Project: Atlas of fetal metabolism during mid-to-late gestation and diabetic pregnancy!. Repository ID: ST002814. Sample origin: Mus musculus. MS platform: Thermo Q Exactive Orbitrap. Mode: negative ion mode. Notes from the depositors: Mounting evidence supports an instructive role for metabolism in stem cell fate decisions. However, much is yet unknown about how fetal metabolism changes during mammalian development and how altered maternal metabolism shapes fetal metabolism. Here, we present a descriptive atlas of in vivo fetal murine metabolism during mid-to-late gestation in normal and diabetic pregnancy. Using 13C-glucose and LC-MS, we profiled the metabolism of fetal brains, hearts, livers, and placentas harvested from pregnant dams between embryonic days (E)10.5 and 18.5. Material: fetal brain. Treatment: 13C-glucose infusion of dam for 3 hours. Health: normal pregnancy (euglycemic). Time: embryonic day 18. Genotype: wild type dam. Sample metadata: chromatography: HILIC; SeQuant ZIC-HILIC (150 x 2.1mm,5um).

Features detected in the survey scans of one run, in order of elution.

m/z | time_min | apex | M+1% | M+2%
210.0789 | 18.08 | 2.1e4 | - | -
416.8617 | 18.08 | 2.0e4 | - | -
544.8253 | 18.08 | 1.8e4 | - | -
304.8998 | 18.08 | 1.6e4 | - | -
482.8237 | 18.08 | 1.6e4 | - | -
515.8281 | 18.14 | 6.4e4 | - | -
462.8468 | 18.14 | 5.4e4 | 29 | -
538.8173 | 18.14 | 5.4e4 | - | -
419.8645 | 18.14 | 5.2e4 | - | -
333.8968 | 18.14 | 5.1e4 | - | -
505.8312 | 18.14 | 5.0e4 | - | -
548.8136 | 18.14 | 4.9e4 | - | -
495.8327 | 18.14 | 4.7e4 | - | -
386.8787 | 18.14 | 4.6e4 | - | -
417.8531 | 18.14 | 4.5e4 | - | -
452.8500 | 18.14 | 4.5e4 | - | -
399.8681 | 18.14 | 4.2e4 | - | -
568.8107 | 18.14 | 4.1e4 | - | -
556.8027 | 18.14 | 4.0e4 | - | -
485.8356 | 18.14 | 3.9e4 | - | -
644.7816 | 18.14 | 3.7e4 | - | -
373.8830 | 18.14 | 3.6e4 | - | -
523.8165 | 18.14 | 3.3e4 | - | -
472.8464 | 18.14 | 2.8e4 | - | -
346.8863 | 18.14 | 2.7e4 | - | -
621.7902 | 18.14 | 2.5e4 | - | -
224.0814 | 18.14 | 2.1e4 | - | -
103.0132 | 18.14 | 1.6e4 | - | -
588.7922 | 18.14 | 1.4e4 | - | -
601.8004 | 18.19 | 8.0e4 | - | -
348.3857 | 18.19 | 7.6e4 | 60 | -
100.9717 | 18.19 | 5.9e4 | - | -
652.7860 | 18.19 | 5.2e4 | - | -
558.8131 | 18.19 | 4.2e4 | - | -
100.9897 | 18.19 | 3.2e4 | - | -
697.7641 | 18.19 | 2.7e4 | - | -
611.7958 | 18.19 | 2.7e4 | - | -
591.7988 | 18.19 | 2.5e4 | - | -
439.8606 | 18.19 | 2.5e4 | - | -
641.7740 | 18.19 | 2.3e4 | - | -
